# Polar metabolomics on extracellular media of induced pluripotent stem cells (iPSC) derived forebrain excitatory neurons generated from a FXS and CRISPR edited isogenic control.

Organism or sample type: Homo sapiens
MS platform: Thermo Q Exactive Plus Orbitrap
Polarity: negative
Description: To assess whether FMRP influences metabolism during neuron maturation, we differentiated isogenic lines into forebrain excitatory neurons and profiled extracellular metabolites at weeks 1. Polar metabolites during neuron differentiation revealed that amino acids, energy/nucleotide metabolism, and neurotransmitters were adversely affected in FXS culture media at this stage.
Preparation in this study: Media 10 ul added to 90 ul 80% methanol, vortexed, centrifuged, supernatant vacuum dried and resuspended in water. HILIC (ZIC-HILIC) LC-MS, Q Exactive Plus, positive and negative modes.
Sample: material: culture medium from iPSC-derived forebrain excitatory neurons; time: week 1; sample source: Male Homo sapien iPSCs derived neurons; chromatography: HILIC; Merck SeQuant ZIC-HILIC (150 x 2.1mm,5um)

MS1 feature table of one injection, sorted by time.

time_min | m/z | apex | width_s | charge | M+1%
2.26 | 115.050 | 1.6e5 | 65 | - | -
2.26 | 199.081 | 6.8e4 | 17 | - | -
2.26 | 238.085 | 6.6e4 | 4 | - | -
2.26 | 152.082 | 5.5e4 | 9 | - | -
2.26 | 174.030 | 5.3e4 | 10 | - | -
2.26 | 166.017 | 5.0e4 | 13 | - | -
2.26 | 296.127 | 4.7e4 | 9 | - | -
2.26 | 673.226 | 7.2e4 | 10 | - | -
2.26 | 257.176 | 3.8e4 | 6 | - | -
2.28 | 117.020 | 2.9e5 | 10 | - | -
2.28 | 135.067 | 2.6e5 | 41 | - | -
2.28 | 203.093 | 2.4e5 | 147 | - | -
2.28 | 163.075 | 2.4e5 | 9 | - | -
2.28 | 150.030 | 2.4e5 | 200 | - | -
2.28 | 138.030 | 2.1e5 | 156 | - | -
2.28 | 243.100 | 1.9e5 | 13 | - | -
2.28 | 230.104 | 1.9e5 | 17 | - | -
2.28 | 148.062 | 1.8e5 | 119 | - | -
2.28 | 176.057 | 1.7e5 | 62 | - | -
2.28 | 98.035 | 1.7e5 | 62 | - | -
2.28 | 162.030 | 1.7e5 | 173 | - | -
2.28 | 151.050 | 1.6e5 | 13 | - | -
2.28 | 176.046 | 1.5e5 | 166 | - | -
2.28 | 170.046 | 1.3e5 | 9 | - | -
2.28 | 106.036 | 1.2e5 | 6 | - | -
2.28 | 97.003 | 1.2e5 | 59 | - | -
2.28 | 92.032 | 1.1e5 | 11 | - | -
2.28 | 117.045 | 1.1e5 | 10 | - | -
2.28 | 151.070 | 1.0e5 | 9 | - | -
2.28 | 170.071 | 1.0e5 | 6 | - | -
2.28 | 220.084 | 9.6e4 | 7 | - | -
2.28 | 187.081 | 9.4e4 | 105 | - | -
2.28 | 106.043 | 9.3e4 | 7 | - | -
2.28 | 189.089 | 8.8e4 | 11 | - | -
2.28 | 96.044 | 7.7e4 | 17 | - | -
2.28 | 157.086 | 7.3e4 | 29 | - | -
2.28 | 178.073 | 7.2e4 | 7 | - | -
2.28 | 188.082 | 7.1e4 | 11 | - | -
2.28 | 241.120 | 7.1e4 | 6 | - | -
2.28 | 176.093 | 7.0e4 | 9 | - | -
2.28 | 165.091 | 6.8e4 | 21 | - | -
2.28 | 92.013 | 6.8e4 | 14 | - | -
2.28 | 174.041 | 6.8e4 | 19 | - | -
2.28 | 214.092 | 6.5e4 | 6 | - | -
2.28 | 88.039 | 6.5e4 | 9 | - | -
2.28 | 141.030 | 6.5e4 | 23 | - | -
2.28 | 192.088 | 6.4e4 | 6 | - | -
2.28 | 235.074 | 6.1e4 | 3 | - | -
2.28 | 294.111 | 6.0e4 | 4 | - | -
2.28 | 192.077 | 5.9e4 | 17 | - | -
2.28 | 141.020 | 5.8e4 | 7 | - | -
2.28 | 137.054 | 5.7e4 | 17 | - | -
2.28 | 227.068 | 5.6e4 | 11 | - | -
2.28 | 139.061 | 5.3e4 | 7 | - | -
2.28 | 155.045 | 5.1e4 | 14 | - | -
2.28 | 206.068 | 5.0e4 | 7 | - | -
2.28 | 238.093 | 4.6e4 | 7 | - | -
2.28 | 277.018 | 3.8e4 | 5 | - | -
2.29 | 468.036 | 9.5e4 | 6 | - | -
2.29 | 351.033 | 6.1e4 | 9 | - | -
2.31 | 205.092 | 2.3e5 | 24 | - | -
2.31 | 201.089 | 1.1e5 | 147 | - | -
2.31 | 141.091 | 7.1e4 | 14 | - | -
2.31 | 214.109 | 6.9e4 | 10 | - | -
2.31 | 456.131 | 5.4e4 | 7 | - | -
2.31 | 201.041 | 5.1e4 | 6 | - | -
2.31 | 280.132 | 3.7e4 | 3 | - | -
2.31 | 261.111 | 3.2e4 | 4 | - | -
2.31 | 279.100 | 3.0e4 | 7 | - | -
2.31 | 530.102 | 3.9e4 | 9 | - | -
2.33 | 440.098 | 1.6e5 | 7 | - | -
2.33 | 185.046 | 1.5e5 | 105 | - | -
2.33 | 149.054 | 1.0e5 | 108 | - | -
2.33 | 219.088 | 8.4e4 | 10 | - | -
2.33 | 99.055 | 7.2e4 | 6 | - | -
2.33 | 112.050 | 6.9e4 | 60 | - | -
2.33 | 143.070 | 6.9e4 | 10 | - | -
2.33 | 152.001 | 6.8e4 | 14 | - | -
2.33 | 125.071 | 6.5e4 | 20 | - | -
2.33 | 190.081 | 6.3e4 | 9 | - | -
2.33 | 211.098 | 5.9e4 | 7 | - | -
2.33 | 343.132 | 5.3e4 | 7 | - | -
2.33 | 211.062 | 4.4e4 | 6 | - | -
2.33 | 181.072 | 3.5e4 | 6 | - | -
2.33 | 228.100 | 3.3e4 | 3 | - | -
2.34 | 241.072 | 4.1e4 | 6 | - | -
2.36 | 242.176 | 2.2e5 | 7 | 1 | 13
2.36 | 113.023 | 5.1e4 | 13 | - | -
2.36 | 241.108 | 4.1e4 | 6 | - | -
2.36 | 226.092 | 4.0e4 | 6 | - | -
2.36 | 248.973 | 3.1e4 | 3 | - | -
2.36 | 262.095 | 3.1e4 | 4 | - | -
2.36 | 225.007 | 8.8e4 | 7 | - | -
2.36 | 391.286 | 7.4e4 | 8 | 1 | 26
2.38 | 200.129 | 2.8e5 | 9 | - | -
2.38 | 106.980 | 1.3e5 | 17 | - | -
2.38 | 103.039 | 5.6e4 | 6 | - | -
2.38 | 221.104 | 4.8e4 | 13 | - | -
2.38 | 243.088 | 4.0e4 | 23 | - | -
2.40 | 107.049 | 6.2e4 | 10 | - | -
2.40 | 71.012 | 3.8e4 | 6 | - | -
2.43 | 498.013 | 2.5e5 | 6 | 1 | 22
2.43 | 207.012 | 1.6e5 | 9 | - | -
2.43 | 78.958 | 8.7e4 | 9 | - | -
2.43 | 482.070 | 7.4e4 | 10 | - | -
2.43 | 115.003 | 6.8e4 | 20 | - | -
2.43 | 264.147 | 6.2e4 | 9 | - | -
2.43 | 136.990 | 5.4e4 | 6 | - | -
2.43 | 94.037 | 4.9e4 | 10 | - | -
2.43 | 229.941 | 4.1e4 | 7 | - | -
2.43 | 397.831 | 3.7e4 | 4 | - | -
2.43 | 243.171 | 3.2e4 | 6 | - | -
2.43 | 285.271 | 3.1e4 | 4 | - | -
2.43 | 350.028 | 9.0e4 | 9 | - | -
2.45 | 100.998 | 9.8e4 | 10 | - | -
2.45 | 106.043 | 9.1e4 | 9 | - | -
2.45 | 106.043 | 8.6e4 | 9 | - | -
2.45 | 301.121 | 5.9e4 | 9 | - | -
2.45 | 163.112 | 5.6e4 | 17 | - | -
2.45 | 139.061 | 5.4e4 | 14 | - | -
2.45 | 171.030 | 5.1e4 | 7 | - | -
2.45 | 103.029 | 4.7e4 | 7 | - | -
2.45 | 127.014 | 4.6e4 | 13 | - | -
2.45 | 186.041 | 4.5e4 | 9 | - | -
2.45 | 85.003 | 4.2e4 | 6 | - | -
2.46 | 466.114 | 3.7e4 | 9 | - | -
2.46 | 684.222 | 3.6e4 | 6 | - | -
2.47 | 273.125 | 2.5e5 | 6 | 1 | 10
2.47 | 186.113 | 2.1e5 | 7 | - | -
2.47 | 171.102 | 1.1e5 | 20 | - | -
2.47 | 215.093 | 1.0e5 | 57 | - | -
2.47 | 154.086 | 7.4e4 | 24 | - | -
2.47 | 199.098 | 7.1e4 | 20 | - | -
2.47 | 79.956 | 5.6e4 | 14 | - | -
2.47 | 215.105 | 4.5e4 | 6 | - | -
2.47 | 99.055 | 4.4e4 | 7 | - | -
2.47 | 262.085 | 3.1e4 | 3 | - | -
2.48 | 458.145 | 9.8e4 | 15 | 1 | 18
2.50 | 218.082 | 2.4e5 | 6 | - | -
2.50 | 117.020 | 2.2e5 | 11 | - | -
2.50 | 119.035 | 1.1e5 | 40 | - | -
2.50 | 309.102 | 1.1e5 | 7 | 1 | 24
2.50 | 85.065 | 9.5e4 | 6 | - | -
2.50 | 138.019 | 8.0e4 | 207 | - | -
2.50 | 197.057 | 7.1e4 | 34 | - | -
2.50 | 236.093 | 6.8e4 | 9 | - | -
2.50 | 119.048 | 5.7e4 | 10 | - | -
2.50 | 168.049 | 5.7e4 | 30 | - | -
2.50 | 163.070 | 5.5e4 | 9 | - | -
2.50 | 124.014 | 5.3e4 | 6 | - | -
2.50 | 137.940 | 5.3e4 | 9 | - | -
2.50 | 141.020 | 5.2e4 | 11 | - | -
2.50 | 134.059 | 4.8e4 | 7 | - | -
2.50 | 160.087 | 4.3e4 | 7 | - | -
2.50 | 360.239 | 4.0e4 | 7 | - | -
2.50 | 221.068 | 3.5e4 | 14 | - | -
2.50 | 261.135 | 3.7e4 | 6 | - | -
2.52 | 242.566 | 2.0e5 | 6 | - | -
2.52 | 118.898 | 1.1e5 | 6 | - | -
2.52 | 135.038 | 9.0e4 | 55 | - | -
2.52 | 281.108 | 7.1e4 | 8 | - | -
2.52 | 113.023 | 6.7e4 | 75 | - | -
2.52 | 116.910 | 6.5e4 | 9 | - | -
2.52 | 100.984 | 5.5e4 | 19 | - | -
2.52 | 202.109 | 4.5e4 | 9 | - | -
2.52 | 194.057 | 4.4e4 | 7 | - | -
2.52 | 261.111 | 3.7e4 | 6 | - | -
2.52 | 297.244 | 3.1e4 | 22 | - | -
2.55 | 196.010 | 8.7e4 | 11 | - | -
2.55 | 95.979 | 4.5e4 | 11 | - | -
2.55 | 460.062 | 6.7e4 | 65 | - | -
2.57 | 166.887 | 1.3e5 | 13 | - | -
2.57 | 226.891 | 1.1e5 | 11 | - | -
2.57 | 123.044 | 1.0e5 | 211 | - | -
2.57 | 128.071 | 6.9e4 | 19 | - | -
2.59 | 161.899 | 1.0e5 | 11 | - | -
2.59 | 106.036 | 9.2e4 | 34 | - | -
2.59 | 253.121 | 6.1e4 | 96 | - | -
2.59 | 263.105 | 6.0e4 | 7 | 1 | 12
2.59 | 258.100 | 5.1e4 | 17 | - | -
2.59 | 245.079 | 4.5e4 | 7 | - | -
2.59 | 256.095 | 4.3e4 | 6 | - | -
2.59 | 250.109 | 4.3e4 | 7 | - | -
2.59 | 175.025 | 3.9e4 | 9 | - | -
2.59 | 436.043 | 3.3e4 | 4 | - | -
2.59 | 283.131 | 3.1e4 | 6 | - | -
2.60 | 613.059 | 6.7e4 | 7 | 1 | 21
2.60 | 561.989 | 3.0e4 | 7 | - | -
2.62 | 117.909 | 1.8e5 | 13 | - | -
2.62 | 134.006 | 1.3e5 | 16 | - | -
2.62 | 109.003 | 7.9e4 | 32 | - | -
2.62 | 137.054 | 6.5e4 | 45 | - | -
2.62 | 199.081 | 6.2e4 | 20 | - | -
2.62 | 162.041 | 5.6e4 | 10 | - | -
2.62 | 124.039 | 5.5e4 | 6 | - | -
2.62 | 92.013 | 4.7e4 | 10 | - | -
2.62 | 99.522 | 4.6e4 | 36 | - | -
2.62 | 108.027 | 4.0e4 | 6 | - | -
2.62 | 238.093 | 3.6e4 | 4 | - | -
2.62 | 248.973 | 3.6e4 | 7 | - | -
